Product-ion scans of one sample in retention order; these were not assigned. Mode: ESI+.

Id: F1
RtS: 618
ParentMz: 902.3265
# m/z (Th),rel_int %
577.5149,13
578.5218,34
579.5245,54
580.5287,41
581.5278,12
597.8603,46
600.5016,7
601.5080,14
602.5181,19
603.5206,10
604.5317,9
613.8929,20
626.5226,7
627.5255,17
628.5279,18
884.7729,20
885.7709,16
902.3190,100

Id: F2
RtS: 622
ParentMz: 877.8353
# m/z (Th),rel_int %
263.2379,3
264.2406,3
265.2480,3
575.5014,14
576.5069,51
577.5101,94
578.5161,100
579.5247,85
580.5286,64
601.5192,11
602.5225,50
603.5254,96
604.5287,84
605.5396,7
606.5424,6
842.7552,5
860.7692,31
874.9965,3

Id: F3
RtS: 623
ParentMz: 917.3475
# m/z (Th),rel_int %
610.8743,1
610.9281,1
611.8787,21
612.8833,100
613.8898,75
614.8948,14
615.8953,1
914.4132,2
917.3418,94

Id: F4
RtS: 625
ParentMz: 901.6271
# m/z (Th),rel_int %
263.2378,6
339.2902,5
575.5042,5
576.5058,8
577.5193,13
578.5212,26
599.5021,32
600.5058,49
601.5168,82
602.5199,100
603.5330,70
604.5355,86
606.5516,9
627.5340,15
628.5375,31
866.7662,13
884.7755,83
898.9249,6

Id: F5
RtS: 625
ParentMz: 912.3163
# m/z (Th),rel_int %
591.5333,11
601.5188,2
602.5206,2
603.5350,2
604.5355,2
606.8509,2
607.8564,16
608.8605,22
609.8668,19
610.8729,14
611.8790,11
612.8845,7
613.5233,3
613.8916,2
625.5179,3
894.8632,8
895.7691,3
912.3160,100

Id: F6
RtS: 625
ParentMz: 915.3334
# m/z (Th),rel_int %
609.8626,4
610.8718,36
611.8789,37
612.8856,23
613.8896,9
614.8920,1
896.8730,1
912.4156,1
915.3331,100

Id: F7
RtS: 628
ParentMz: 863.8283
# m/z (Th),rel_int %
561.4837,6
562.4907,11
563.5027,58
564.5057,100
565.5181,35
566.5212,58
575.5034,30
576.5063,58
577.5179,28
578.5215,53
589.5178,47
590.5214,96
591.5329,6
592.5360,14
603.5334,16
604.5374,48
846.7621,10
861.0292,3

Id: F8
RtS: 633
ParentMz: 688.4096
# m/z (Th),rel_int %
89.0615,1
177.1184,6
273.2578,4
369.3515,100
415.2657,7
503.2807,10
503.3081,20

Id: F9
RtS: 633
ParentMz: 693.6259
# m/z (Th),rel_int %
135.1176,2
147.1180,2
148.1219,2
161.1312,2
162.1351,2
175.1481,2
217.1927,2
244.2158,2
245.2200,2
259.2379,2
288.2752,2
289.2834,2
369.3492,27
370.3550,74
371.3580,100
372.3617,40
676.6097,4
693.6265,62

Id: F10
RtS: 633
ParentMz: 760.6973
# m/z (Th),rel_int %
88.0765,14
88.1137,33
116.1438,5
125.0016,6
184.0732,100
185.0800,5
186.0779,4
577.5296,5
743.7435,4

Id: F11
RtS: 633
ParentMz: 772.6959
# m/z (Th),rel_int %
83.0837,2
100.1128,26
135.1145,1
184.0638,1
184.0733,1
343.1959,13
344.1945,5
344.2065,2
369.3622,4
370.3634,3
772.6884,100

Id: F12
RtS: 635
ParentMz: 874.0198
# m/z (Th),rel_int %
573.4891,14
574.4993,32
574.5842,55
575.4758,13
575.4991,65
576.5063,100
576.6257,23
577.5260,30
578.5230,38
599.4950,36
600.5032,80
602.5184,11
603.5421,10
615.6138,10
786.6011,11
856.7344,60
856.7981,26
856.8399,26

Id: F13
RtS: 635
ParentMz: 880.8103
# m/z (Th),rel_int %
550.4922,1
551.4960,1
576.5013,1
577.5114,3
578.5187,8
579.5239,15
580.5290,21
581.5322,14
582.5443,3
583.5452,2
603.5261,1
604.5317,3
605.5403,10
606.5444,13
607.5485,10
608.5681,1
863.7891,2
880.8135,100

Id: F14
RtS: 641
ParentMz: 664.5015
# m/z (Th),rel_int %
135.1167,2
147.1158,2
161.1327,3
175.1476,2
243.2147,4
259.2415,2
287.2740,3
367.3442,4
369.3510,100
440.2087,3
495.2599,3
496.2712,6
552.3290,6
577.4285,7
608.3972,7
629.5384,10
646.5569,2
647.5475,3

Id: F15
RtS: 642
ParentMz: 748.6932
# m/z (Th),rel_int %
55.0572,1
83.0866,2
100.1133,27
319.1960,4
320.2006,3
369.3518,3
370.3543,3
379.2165,2
379.2859,1
380.2162,1
629.5479,1
731.7509,1
748.6934,100

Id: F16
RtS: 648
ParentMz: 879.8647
# m/z (Th),rel_int %
239.2369,1
265.2528,1
550.4896,1
552.5082,2
577.5186,53
578.5215,94
579.5336,55
580.5366,94
605.5496,49
606.5525,100
607.5640,2
608.5691,3
862.7933,4
877.0130,3

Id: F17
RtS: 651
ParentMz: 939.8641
# m/z (Th),rel_int %
88.0805,5
88.1134,100
89.1165,31
589.5701,10
590.5416,5
590.5678,5
640.5747,12
642.5875,14
644.5916,11
651.5440,8
652.5279,7
654.5484,7
655.6013,5
680.5798,7
871.7779,12
922.8226,9
922.8696,7

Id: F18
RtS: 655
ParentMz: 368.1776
# m/z (Th),rel_int %
88.1134,100
89.1159,5
102.1309,37
127.0876,32
199.9615,20
239.1109,15
239.1948,44
267.1342,23
280.0809,8
281.0994,72
285.1395,8
368.1775,18

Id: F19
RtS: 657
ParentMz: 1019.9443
# m/z (Th),rel_int %
135.1176,1
147.1147,1
161.1307,1
243.2096,1
287.2721,1
363.3277,1
369.3520,39
649.5933,1
651.6139,2
731.6668,1
737.6948,4
937.8203,3
1019.9517,100

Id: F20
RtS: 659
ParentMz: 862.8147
# m/z (Th),rel_int %
561.5254,5
563.5387,29
565.5545,35
575.5042,9
577.5194,7
589.5567,50
591.5664,7
603.5304,4
617.5829,2
619.6046,1
645.6115,1
743.6264,2
761.5894,2
785.6688,1
845.7267,1
845.7933,10
845.8839,1
862.8135,100

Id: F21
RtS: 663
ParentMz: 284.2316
# m/z (Th),rel_int %
88.1131,100
102.1280,3
127.0862,4
140.1064,5
155.0829,3
163.9651,5
183.1099,5
197.1289,6
197.1531,3
199.1456,4
199.1829,15
201.1586,5
225.1205,8
239.1485,7
242.1506,6
249.1458,3
249.1873,5
284.2356,50

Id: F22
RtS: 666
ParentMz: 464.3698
# m/z (Th),rel_int %
73.8737,1
74.0978,100
88.1135,9
102.1292,4
239.1460,1
343.0108,3
381.2186,1
391.2848,2
401.2997,1
429.3771,4
431.1029,4
447.1138,6
464.3742,87

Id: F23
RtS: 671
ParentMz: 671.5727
# m/z (Th),rel_int %
135.1159,1
147.1160,1
149.1306,1
161.1324,1
162.1336,1
175.1487,1
203.1772,1
215.1777,1
243.2112,1
244.2247,1
258.2292,1
303.2297,4
369.3514,21
370.3546,34
372.3651,1
398.3948,1
611.3456,1
671.5726,100

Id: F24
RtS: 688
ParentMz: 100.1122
# m/z (Th),rel_int %
53.0426,4
55.0578,100
58.0680,3
70.0670,2
83.0877,85
100.1140,96

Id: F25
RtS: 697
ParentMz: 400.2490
# m/z (Th),rel_int %
74.0984,2
88.0768,2
88.1132,100
102.1276,3
220.9186,2
271.1543,5
295.9297,1
300.1603,2
311.2964,1
313.1831,1
315.1881,2
339.9415,1
339.9747,4
382.3198,2
383.2267,2
383.2802,6
383.3512,1
400.2500,52

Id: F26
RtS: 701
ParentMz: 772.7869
# m/z (Th),rel_int %
97.1025,2
111.1175,2
125.1328,2
139.1479,1
184.0728,2
279.2314,3
298.2743,3
475.5236,34
492.5501,5
503.4799,1
517.4950,2
531.5133,1
545.5266,1
571.6172,3
643.6338,4
657.6528,1
755.7618,64
772.7893,100

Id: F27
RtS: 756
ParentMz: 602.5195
# m/z (Th),rel_int %
88.0760,2
88.1128,37
417.2540,1
525.2182,2
602.5171,100

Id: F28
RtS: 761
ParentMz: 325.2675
# m/z (Th),rel_int %
84.0819,6
88.1131,100
102.1281,3
127.0886,4
181.0602,3
196.1451,5
208.1678,2
223.1076,9
224.1088,5
224.1402,2
224.1738,4
238.1548,16
242.1853,13
264.9925,9
266.1533,3
266.1870,2
283.1693,6
308.2613,3

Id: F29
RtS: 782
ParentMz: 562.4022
# m/z (Th),rel_int %
88.1133,23
102.1278,2
359.1677,1
413.2743,1
479.2482,1
482.4105,1
504.2225,1
562.4019,100

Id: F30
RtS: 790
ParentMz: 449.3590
# m/z (Th),rel_int %
59.0627,100
102.1273,2
350.3416,4
366.2168,1

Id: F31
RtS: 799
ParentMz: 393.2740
# m/z (Th),rel_int %
57.0723,3
71.0879,5
72.0906,2
113.1331,3
114.1367,2
121.0279,2
149.0230,100
150.0265,92
151.0280,56
167.0337,12
168.0375,12
169.0389,9
262.1510,3
263.1555,3
280.1622,6
281.1633,11
297.9159,2
315.9263,2

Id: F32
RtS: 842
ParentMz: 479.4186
# m/z (Th),rel_int %
88.1131,100
89.1163,24

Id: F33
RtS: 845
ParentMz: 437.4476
# m/z (Th),rel_int %
88.1128,100
102.1290,5
149.0228,28
150.0272,11
167.0336,6
256.9677,4
280.1595,3
350.1937,3
350.2182,7
350.3427,18
354.2211,3
377.1985,11
377.2467,14
391.2695,5
392.2891,39
396.2852,3
420.3170,7
437.4468,75

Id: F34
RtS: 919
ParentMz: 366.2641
# m/z (Th),rel_int %
84.0819,1
88.1130,62
102.1301,1
127.0880,1
181.0603,1
201.0455,10
223.1076,4
263.0184,1
265.1270,1
279.0934,100
279.1802,2
282.1819,2
283.1780,2
324.1951,3
331.2521,3
331.9541,1
349.2933,2
366.2640,21

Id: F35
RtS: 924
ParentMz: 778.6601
# m/z (Th),rel_int %
102.1287,1
116.1441,4
193.0161,2
209.0123,2
221.0477,16
237.0420,3
461.2928,5
473.3290,25
489.3201,2
491.3407,2
579.5314,1
713.5749,3
725.6109,9
731.5833,2
743.6205,87
760.6492,2
761.6284,9
778.6574,100

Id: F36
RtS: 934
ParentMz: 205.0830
# m/z (Th),rel_int %
78.9529,10
84.9973,14
103.0053,9
104.9584,7
110.9509,10
118.0875,11
119.9789,9
122.9412,19
127.9556,41
128.9563,44
145.0541,16
145.9609,9
149.0251,8
163.9678,76
169.9662,69
170.9673,100
186.9920,42
187.9949,56

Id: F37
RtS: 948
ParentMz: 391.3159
# m/z (Th),rel_int %
57.0726,2
71.0874,3
113.1331,2
121.0280,2
149.0233,100
167.0340,13
261.1487,2
279.1599,8

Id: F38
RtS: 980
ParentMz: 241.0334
# m/z (Th),rel_int %
84.0806,2
85.0393,3
98.9763,20
102.1283,4
121.9662,6
127.0871,5
128.0901,6
140.0007,12
159.0323,4
180.9783,100
181.0121,3
181.0254,2
181.9783,3
196.9668,2
199.1432,3
200.0564,4
223.9743,3
241.0355,5

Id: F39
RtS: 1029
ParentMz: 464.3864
# m/z (Th),rel_int %
74.0978,100
88.1134,9
102.1289,2
149.0231,1
341.0107,1
342.0199,1
343.0138,4
377.2216,1
377.2385,1
381.2164,3
404.2390,1
417.3210,1
429.0855,1
431.0856,4
447.1181,5
447.2369,1
447.3544,1

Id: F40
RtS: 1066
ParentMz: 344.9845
# m/z (Th),rel_int %
104.9926,21
165.0053,5
180.9767,7
181.0141,46
199.0247,4
222.9092,3
225.0050,6
241.0353,3
241.0724,10
262.9816,90
263.0170,5
263.0544,4
284.9621,6
285.0620,8
328.0113,6
328.0818,34
328.2059,4
344.9850,100

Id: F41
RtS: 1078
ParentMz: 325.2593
# m/z (Th),rel_int %
88.1140,100
100.1141,9
127.0874,10
139.0102,9
158.9987,12
199.0848,8
202.9844,10
208.1709,10
220.9700,15
223.1062,25
224.1401,8
226.1817,13
238.1544,28
242.1575,11
242.1836,20
283.1706,24
307.1627,10
325.2593,58

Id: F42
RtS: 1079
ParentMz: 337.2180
# m/z (Th),rel_int %
59.0596,6
84.0852,14
100.1100,7
194.0951,7
211.1592,7
212.1436,10
216.9492,100
236.1372,15
238.1455,6
238.1597,7
250.1664,6
252.1358,10
254.1492,32
256.9549,5
277.0060,12
279.0989,7
295.1801,6
295.2144,15

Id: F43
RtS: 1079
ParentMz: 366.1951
# m/z (Th),rel_int %
84.0811,4
88.1125,41
181.0610,8
201.0434,12
223.0791,2
223.1102,17
240.1315,4
265.1320,2
279.0949,100
279.1907,9
282.1817,7
283.1400,9
283.1751,7
296.9137,5
324.1947,8
331.9554,5
349.1951,5
366.1991,71

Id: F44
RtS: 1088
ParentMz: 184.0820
# m/z (Th),rel_int %
58.0679,11
59.0636,7
82.9987,100
83.0625,6
84.0827,37
85.0403,4
101.0082,41
101.0714,2
101.1085,43
124.0252,96
142.0914,21
143.0266,22
143.0553,71
184.0827,81

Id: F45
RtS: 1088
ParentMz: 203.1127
# m/z (Th),rel_int %
82.9986,94
83.0349,2
101.0080,76
101.0367,3
101.9517,6
125.0248,13
125.0493,4
143.0185,24
143.0551,100
143.1279,5
151.0752,2
168.1002,5
173.1110,8
186.1216,7
203.1122,14

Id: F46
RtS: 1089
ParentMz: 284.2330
# m/z (Th),rel_int %
84.0814,10
88.1134,100
100.1107,11
102.9705,9
114.9622,12
138.9703,9
163.9999,9
164.9955,8
171.1082,7
197.1359,14
199.1378,12
199.1781,8
225.1232,27
239.1395,43
242.1159,10
242.1508,21
249.1900,17
267.1389,29

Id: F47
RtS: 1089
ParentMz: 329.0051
# m/z (Th),rel_int %
59.0615,4
80.9784,4
88.1131,6
98.9840,85
162.9268,6
174.9923,45
176.9845,16
183.0697,2
224.9421,4
228.1445,3
242.1492,4
250.9993,21
252.9988,50
270.1384,5
312.1396,3
312.1558,2
312.2942,3
329.0014,100

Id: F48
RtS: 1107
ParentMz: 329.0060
# m/z (Th),rel_int %
88.1118,7
98.9845,97
100.1128,5
102.1310,5
174.9920,42
176.9890,19
181.0476,6
183.0780,6
200.1417,5
242.1517,3
250.9984,29
252.1965,4
252.9965,45
268.9936,10
270.1420,5
312.1579,12
312.1993,4
329.0059,100

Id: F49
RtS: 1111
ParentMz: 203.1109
# m/z (Th),rel_int %
82.9988,100
101.0091,77
101.9511,6
101.9713,3
102.0919,5
111.0054,4
123.0842,3
142.9745,4
143.0191,28
143.0553,97
161.0683,6
161.0902,5
161.1012,4
162.0075,6
168.1083,5
173.1065,5
186.1188,6
203.1134,40

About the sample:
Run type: pooled QC
Method: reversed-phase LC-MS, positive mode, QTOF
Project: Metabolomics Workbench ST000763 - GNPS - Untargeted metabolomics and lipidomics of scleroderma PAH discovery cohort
